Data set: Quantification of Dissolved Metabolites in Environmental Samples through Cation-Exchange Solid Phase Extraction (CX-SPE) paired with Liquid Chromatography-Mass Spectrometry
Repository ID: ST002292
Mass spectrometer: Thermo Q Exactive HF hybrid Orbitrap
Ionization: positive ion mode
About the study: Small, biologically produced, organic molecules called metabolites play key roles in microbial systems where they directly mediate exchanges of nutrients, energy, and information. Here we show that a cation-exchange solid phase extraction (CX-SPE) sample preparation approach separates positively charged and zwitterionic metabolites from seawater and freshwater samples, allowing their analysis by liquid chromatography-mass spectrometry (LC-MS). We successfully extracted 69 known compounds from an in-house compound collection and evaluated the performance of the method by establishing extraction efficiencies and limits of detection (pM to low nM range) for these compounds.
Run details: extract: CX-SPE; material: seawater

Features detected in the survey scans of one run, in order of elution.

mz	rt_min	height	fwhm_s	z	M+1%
281.150	7.43	3.8e4	18	-	-
111.045	7.43	3.5e4	35	-	-
189.066	7.43	3.3e4	13	-	-
145.986	7.43	3.2e4	133	-	-
318.301	7.43	2.5e4	20	-	-
226.108	7.43	2.4e4	25	-	-
394.234	7.43	2.2e4	6	-	-
113.035	7.43	2.1e4	10	-	-
179.118	7.43	2.0e4	22	-	-
397.399	7.43	2.0e4	11	-	-
105.045	7.45	1.0e5	11	-	-
211.294	7.45	4.2e4	39	-	-
312.144	7.45	2.0e4	15	-	-
656.254	7.46	1.1e5	126	1	32
119.992	7.46	9.8e4	6	-	-
613.246	7.46	5.1e4	79	-	-
146.081	7.46	5.1e4	31	-	-
112.062	7.46	4.8e4	14	-	-
85.040	7.46	4.1e4	17	-	-
579.278	7.46	3.7e4	102	-	-
580.190	7.46	3.3e4	8	2	101
462.143	7.46	2.5e4	15	-	-
98.061	7.46	2.3e4	15	-	-
140.034	7.48	1.1e5	15	-	-
139.098	7.48	2.4e4	8	-	-
183.113	7.48	2.1e4	29	-	-
563.079	7.48	2.1e4	13	-	-
120.056	7.49	3.3e4	14	-	-
84.081	7.49	2.7e4	30	-	-
120.081	7.49	2.7e4	10	-	-
239.149	7.49	2.5e4	6	-	-
182.118	7.49	2.1e4	25	-	-
158.097	7.49	1.7e4	10	-	-
169.097	7.51	5.2e4	22	-	-
98.090	7.51	3.9e4	5	-	-
124.040	7.51	3.8e4	57	-	-
226.122	7.51	3.5e4	43	-	-
135.055	7.51	2.8e4	24	-	-
403.234	7.51	2.3e4	8	-	-
115.123	7.51	2.2e4	9	-	-
115.051	7.51	1.9e4	11	-	-
564.259	7.52	2.2e4	22	-	-
136.971	7.52	2.1e4	9	-	-
474.145	7.54	9.6e4	76	-	-
615.262	7.54	8.4e4	94	-	-
180.380	7.54	6.7e4	19	-	-
181.647	7.54	6.3e4	17	-	-
136.021	7.54	4.7e4	12	-	-
170.027	7.54	3.3e4	14	-	-
108.927	7.54	2.5e4	9	-	-
406.057	7.54	2.0e4	10	-	-
193.095	7.56	1.1e5	143	-	-
109.040	7.56	1.0e5	21	-	-
152.057	7.56	2.3e4	9	-	-
115.948	7.57	1.0e5	10	-	-
163.001	7.57	4.4e4	15	-	-
123.056	7.57	4.1e4	24	-	-
391.190	7.57	3.7e4	50	-	-
112.040	7.57	3.2e4	14	-	-
181.191	7.57	2.8e4	14	-	-
154.072	7.59	7.5e4	15	-	-
240.068	7.59	6.7e4	17	-	-
186.185	7.59	3.6e4	33	-	-
233.915	7.59	2.7e4	7	-	-
216.124	7.59	2.7e4	24	-	-
297.160	7.59	2.4e4	12	-	-
140.959	7.59	2.3e4	9	-	-
489.046	7.60	7.0e4	15	-	-
90.917	7.60	4.3e4	9	-	-
183.157	7.60	3.3e4	17	-	-
154.086	7.60	3.2e4	71	-	-
113.060	7.60	2.9e4	49	-	-
372.962	7.60	2.7e4	9	-	-
132.056	7.60	2.2e4	26	-	-
138.969	7.60	2.1e4	15	-	-
135.044	7.60	2.0e4	12	-	-
170.166	7.60	1.8e4	12	-	-
150.965	7.62	6.6e4	12	-	-
173.092	7.62	4.5e4	54	-	-
135.011	7.62	4.0e4	10	-	-
202.993	7.62	3.5e4	12	-	-
106.948	7.62	3.4e4	9	-	-
422.203	7.62	2.7e4	32	-	-
103.956	7.62	2.3e4	25	-	-
67.030	7.62	2.3e4	46	-	-
421.174	7.62	2.1e4	26	-	-
104.969	7.63	4.9e4	16	-	-
722.510	7.63	4.3e4	40	-	-
185.129	7.63	3.4e4	26	-	-
243.150	7.63	3.2e4	43	-	-
279.159	7.63	2.9e4	50	-	-
136.076	7.63	2.6e4	15	-	-
176.092	7.63	1.7e4	18	-	-
550.710	7.65	5.3e4	69	-	-
227.445	7.65	4.2e4	17	-	-
174.055	7.65	3.6e4	21	-	-
448.164	7.65	3.0e4	7	-	-
185.067	7.65	2.7e4	21	-	-
127.062	7.65	2.3e4	34	-	-
100.051	7.65	2.0e4	9	-	-
161.096	7.65	2.0e4	13	-	-
91.042	7.65	1.9e4	10	-	-
85.051	7.65	1.9e4	5	-	-
257.165	7.65	1.9e4	12	-	-
136.994	7.66	6.0e4	20	-	-
291.112	7.66	5.6e4	9	-	-
218.970	7.66	5.5e4	10	-	-
430.058	7.66	4.8e4	11	-	-
543.156	7.66	4.6e4	8	-	-
208.118	7.66	4.6e4	18	-	-
96.078	7.66	3.5e4	67	-	-
229.199	7.66	2.9e4	19	-	-
506.206	7.66	2.9e4	17	-	-
399.347	7.66	2.8e4	36	-	-
245.150	7.66	2.4e4	44	-	-
172.097	7.66	2.3e4	26	-	-
160.080	7.66	2.2e4	7	-	-
141.963	7.66	2.1e4	10	-	-
62.471	7.66	1.7e4	8	-	-
579.688	7.68	4.7e4	30	-	-
641.146	7.68	4.0e4	10	-	-
197.092	7.68	3.6e4	37	-	-
275.104	7.68	2.9e4	44	-	-
137.108	7.68	2.8e4	106	-	-
352.047	7.68	2.8e4	41	-	-
109.102	7.68	2.2e4	7	-	-
108.056	7.68	1.9e4	19	-	-
249.124	7.70	4.6e4	89	-	-
447.692	7.70	3.0e4	15	-	-
98.090	7.70	2.9e4	10	-	-
195.113	7.70	2.7e4	11	-	-
208.170	7.70	2.4e4	6	-	-
659.289	7.70	2.4e4	9	-	-
126.078	7.71	4.2e4	27	-	-
216.096	7.71	2.9e4	17	-	-
313.997	7.71	2.4e4	36	-	-
136.097	7.71	2.3e4	8	-	-
313.144	7.71	2.3e4	30	-	-
198.112	7.71	2.3e4	14	-	-
114.055	7.71	2.3e4	19	-	-
430.021	7.71	2.1e4	9	-	-
171.077	7.71	2.0e4	10	-	-
198.124	7.73	7.7e4	138	-	-
168.066	7.73	6.2e4	25	-	-
181.150	7.73	4.5e4	13	-	-
410.184	7.73	3.8e4	92	-	-
84.045	7.73	3.2e4	38	-	-
335.159	7.73	2.9e4	69	-	-
89.108	7.73	2.6e4	9	-	-
140.071	7.73	2.4e4	17	-	-
185.093	7.73	2.2e4	13	-	-
186.149	7.73	2.0e4	6	-	-
176.139	7.74	8.7e4	17	-	-
317.171	7.74	2.4e4	20	-	-
318.301	7.74	2.3e4	22	-	-
84.081	7.74	2.3e4	23	-	-
216.067	7.76	3.3e4	105	-	-
125.110	7.76	2.8e4	13	-	-
164.107	7.76	2.6e4	33	-	-
98.061	7.76	2.2e4	9	-	-
134.118	7.76	1.9e4	11	-	-
62.073	7.78	7.3e4	16	-	-
189.114	7.78	2.6e4	94	-	-
163.087	7.78	2.1e4	8	-	-
68.050	7.78	2.0e4	17	-	-
126.105	7.79	1.0e5	14	-	-
123.742	7.79	3.0e4	11	-	-
124.460	7.79	2.3e4	9	-	-
121.029	7.81	2.4e4	175	-	-
109.102	7.81	1.9e4	13	-	-
143.154	7.81	1.7e4	8	-	-
144.077	7.82	9.5e4	24	-	-
166.059	7.82	8.4e4	15	-	-
153.066	7.82	6.9e4	17	-	-
524.216	7.82	4.0e4	105	-	-
91.095	7.82	3.2e4	81	-	-
616.265	7.82	2.1e4	21	-	-
97.065	7.82	2.1e4	15	-	-
198.186	7.82	1.9e4	11	-	-
250.942	7.82	1.8e4	7	-	-
371.093	7.84	2.8e4	30	-	-
139.988	7.84	2.8e4	113	-	-
98.097	7.84	2.5e4	17	-	-
186.113	7.84	2.5e4	10	-	-
202.119	7.84	2.2e4	6	-	-
170.027	7.84	2.1e4	8	-	-
154.087	7.84	1.9e4	9	-	-
412.993	7.84	1.9e4	7	-	-
136.076	7.84	1.8e4	7	-	-
105.045	7.86	1.1e5	10	-	-
141.074	7.86	9.3e4	30	-	-
445.667	7.86	6.2e4	102	-	-
294.134	7.86	1.9e4	9	-	-
149.060	7.86	1.9e4	7	-	-
485.136	7.86	1.7e4	9	-	-
204.124	7.86	1.6e4	8	-	-
124.076	7.87	3.4e4	20	-	-
126.078	7.87	3.3e4	23	-	-
102.055	7.87	2.2e4	25	-	-
220.133	7.87	2.0e4	29	-	-
